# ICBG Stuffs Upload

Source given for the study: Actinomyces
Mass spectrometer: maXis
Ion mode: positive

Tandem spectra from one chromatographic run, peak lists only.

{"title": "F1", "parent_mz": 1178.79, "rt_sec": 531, "mz": [56.86,152.99,158.96,174.53,226.95,335.22,362.92,430.91,439.15,476.22,492.34,626.79,649.16,813.79], "intensity": [2922,3960,5259,3506,7793,3506,10000,6104,5908,3506,2986,3311,3052,3181]}

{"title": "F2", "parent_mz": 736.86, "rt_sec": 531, "mz": [121.10,158.96,226.95,271.10,342.87,380.92,396.20,397.22,430.91,519.10,595.39,671.36,705.22,712.48], "intensity": [2629,8350,10000,2937,2629,2732,2681,2834,2937,2834,2629,2578,3145,2783]}

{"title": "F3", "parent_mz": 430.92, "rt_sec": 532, "mz": [90.98,128.12,137.07,143.01,144.48,158.96,226.95,318.25,323.14,373.23,429.31,429.34,431.22,431.25], "intensity": [2465,2744,2465,2047,1953,10000,4187,1953,2047,2605,2279,2279,2140,2512]}

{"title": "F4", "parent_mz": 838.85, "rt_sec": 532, "mz": [51.18,103.36,106.99,116.99,133.54,140.92,158.96,226.95,294.94,362.92,430.92,454.12,804.00,838.58], "intensity": [916,933,1003,1039,1232,1039,2659,10000,3098,2113,1250,986,1021,1267]}

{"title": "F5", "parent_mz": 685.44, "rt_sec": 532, "mz": [64.83,111.81,149.04,402.88,457.37,496.26,615.40,619.39,620.30,641.23,683.46,683.55,683.63,685.44], "intensity": [1914,2109,2305,2734,2031,1953,1953,2031,2266,1914,2891,3086,2461,10000]}

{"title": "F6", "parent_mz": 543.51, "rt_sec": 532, "mz": [130.97,135.00,158.90,158.96,159.17,189.06,272.05,294.27,368.82,405.28,427.33,540.36,543.42,543.51], "intensity": [3538,10000,3154,3230,3770,3616,3384,3923,3308,3462,3691,3462,8462,4768]}

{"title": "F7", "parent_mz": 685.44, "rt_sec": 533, "mz": [56.48,236.12,273.19,396.21,557.29,584.92,650.92,682.79,683.36,683.45,685.44,685.50,685.56,685.65], "intensity": [1140,1184,1009,1118,1162,1053,1118,1294,1470,1360,10000,1360,2368,1404]}

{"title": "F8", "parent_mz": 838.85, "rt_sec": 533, "mz": [53.14,158.96,202.77,226.95,227.96,227.98,230.26,294.94,298.92,319.27,362.92,430.92,812.12,838.55], "intensity": [986,2113,845,10000,1091,862,880,1197,880,1057,3838,2007,1039,1267]}

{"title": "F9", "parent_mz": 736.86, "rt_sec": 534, "mz": [120.98,158.96,183.18,226.96,258.06,259.94,362.93,408.80,430.92,466.33,678.13,704.45,712.09,736.71], "intensity": [3379,10000,3931,5312,3379,3723,6138,3723,7725,3518,4070,3518,4690,3999]}

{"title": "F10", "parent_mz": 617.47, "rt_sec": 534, "mz": [56.86,88.03,149.02,208.10,233.07,247.10,301.20,420.87,543.41,604.16,614.53,615.39,615.51,617.46], "intensity": [1865,1499,1743,1835,1467,1713,1467,1499,1499,1743,2507,1591,1835,10000]}

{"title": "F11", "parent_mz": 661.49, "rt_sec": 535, "mz": [105.23,184.88,185.89,212.09,325.07,387.25,422.24,439.23,598.38,648.94,659.51,661.48,661.53,661.58], "intensity": [3037,2974,4177,3481,3545,2913,2913,4241,3481,3101,4558,10000,3987,3735]}

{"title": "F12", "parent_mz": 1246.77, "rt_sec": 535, "mz": [106.95,165.60,226.95,262.19,303.08,325.17,362.93,430.91,498.90,566.90,634.86,653.60,872.66,999.40], "intensity": [2778,3396,10000,2964,2839,3765,6479,2778,3457,3457,3704,3457,3086,3025]}

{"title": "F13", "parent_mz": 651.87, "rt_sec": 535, "mz": [158.97,165.16,183.10,226.95,243.93,283.05,383.21,501.37,505.37,570.37,598.52,634.87,648.45,648.76], "intensity": [5835,3264,3611,10000,2847,3333,3125,3264,2917,2917,2917,3682,3542,5903]}

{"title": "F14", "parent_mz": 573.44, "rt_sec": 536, "mz": [107.98,140.96,147.12,194.19,226.96,479.06,505.39,540.39,551.71,570.49,570.73,571.50,573.43,573.52], "intensity": [1992,2200,1992,2241,2075,1992,2117,1992,2200,2449,2407,6226,10000,2158]}

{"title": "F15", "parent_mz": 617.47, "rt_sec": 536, "mz": [52.60,166.10,226.95,276.93,488.30,594.02,596.76,606.24,614.57,615.45,615.52,615.71,615.93,617.46], "intensity": [2261,2217,3782,2174,2217,2435,2478,2391,2566,2305,4175,3652,2217,10000]}

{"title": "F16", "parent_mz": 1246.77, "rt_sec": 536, "mz": [110.27,124.03,138.20,158.96,226.95,229.00,243.94,284.72,294.94,362.93,399.28,430.92,526.34,825.77], "intensity": [1949,1733,2130,2455,10000,1841,1877,1949,2815,3501,1660,2239,1769,1805]}

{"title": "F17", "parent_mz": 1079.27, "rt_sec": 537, "mz": [226.95,227.95,334.84,337.23,355.08,430.93,488.95,678.63,835.04,1055.50,1077.13,1077.24,1079.24,1079.37], "intensity": [10000,1967,2008,2051,2008,5396,2134,1967,2092,2301,2008,2930,2218,1967]}

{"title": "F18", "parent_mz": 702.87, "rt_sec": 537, "mz": [90.98,93.42,111.60,158.96,159.94,207.10,210.09,226.95,264.12,323.69,443.25,453.76,466.26,702.57], "intensity": [2285,1505,1720,10000,1666,1854,1371,8550,1425,1586,1451,1425,1639,2178]}

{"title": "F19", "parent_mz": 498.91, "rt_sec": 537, "mz": [56.38,158.96,162.95,226.95,226.98,227.95,249.05,261.10,324.87,357.85,374.13,396.75,496.34,499.28], "intensity": [1760,9600,1680,10000,1801,1720,1801,1720,1639,1680,1801,2040,1880,1920]}

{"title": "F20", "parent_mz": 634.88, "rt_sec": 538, "mz": [51.80,158.97,226.95,227.96,311.31,329.06,385.16,465.23,467.82,480.24,568.92,614.71,627.44,631.57], "intensity": [1586,10000,6294,1268,1293,1317,1390,1390,1342,1171,1317,1342,1512,1195]}

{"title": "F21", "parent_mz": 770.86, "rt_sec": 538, "mz": [72.50,158.96,160.29,167.11,205.08,217.08,226.95,227.96,294.94,347.23,362.93,430.93,736.44,770.67], "intensity": [952,4517,887,839,823,887,10000,806,1371,806,1290,1210,952,1161]}

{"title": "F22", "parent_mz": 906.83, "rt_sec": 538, "mz": [115.65,158.97,180.96,226.95,289.13,294.94,311.88,334.97,362.92,430.92,498.90,570.89,903.09,904.12], "intensity": [956,3008,922,10000,887,1652,974,1061,3635,1165,1687,887,835,852]}

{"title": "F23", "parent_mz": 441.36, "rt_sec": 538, "mz": [158.96,201.92,303.16,304.27,339.52,341.19,371.17,372.16,375.21,385.31,389.16,402.19,403.57,441.35], "intensity": [1428,1978,1685,1538,1208,1501,2710,1465,1208,1208,1355,1135,2087,10000]}

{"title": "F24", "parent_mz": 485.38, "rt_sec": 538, "mz": [121.10,128.97,158.98,212.98,226.95,278.70,284.20,330.24,335.16,413.39,475.68,483.57,485.38,485.45], "intensity": [1058,778,994,756,886,886,886,842,1102,821,1102,907,10000,1404]}

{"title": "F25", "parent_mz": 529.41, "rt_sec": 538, "mz": [139.11,158.97,183.67,195.11,197.06,307.14,335.25,436.34,470.47,513.27,526.39,529.33,529.40,529.47], "intensity": [1385,2229,1837,1416,1295,1326,1445,1476,1205,1536,1265,1476,10000,2832]}

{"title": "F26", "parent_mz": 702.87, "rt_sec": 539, "mz": [90.98,158.96,226.95,227.95,294.94,362.92,430.91,447.43,537.48,567.47,699.49,700.07,701.36,702.56], "intensity": [1190,4553,10000,1643,1205,1487,1049,955,845,939,1597,1002,986,1237]}

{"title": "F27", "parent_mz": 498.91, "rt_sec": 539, "mz": [87.13,90.98,114.79,158.96,159.97,162.93,200.16,220.77,226.95,304.84,319.34,406.73,468.31,496.32], "intensity": [3477,2683,2622,10000,2805,2561,2439,3171,9268,3049,2561,2927,2683,3840]}

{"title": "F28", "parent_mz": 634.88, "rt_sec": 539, "mz": [58.74,59.36,98.82,158.97,164.11,187.17,226.95,227.95,362.92,549.83,609.74,611.41,634.76,635.07], "intensity": [1085,1039,1063,6260,1155,1201,10000,1593,1409,1085,1108,1132,1224,1178]}

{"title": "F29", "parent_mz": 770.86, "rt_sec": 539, "mz": [82.64,90.97,158.97,179.11,226.95,227.96,294.93,362.93,430.91,726.79,767.51,767.63,770.53,770.88], "intensity": [815,1185,3276,877,10000,1538,1000,1031,1031,877,1185,923,984,954]}

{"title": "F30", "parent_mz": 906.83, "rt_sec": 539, "mz": [90.98,158.96,217.02,226.95,228.97,291.10,336.94,362.92,373.16,430.91,441.19,601.20,768.78,873.63], "intensity": [1064,3594,1158,10000,1324,1466,1584,3640,1088,5674,1135,1135,1205,1442]}
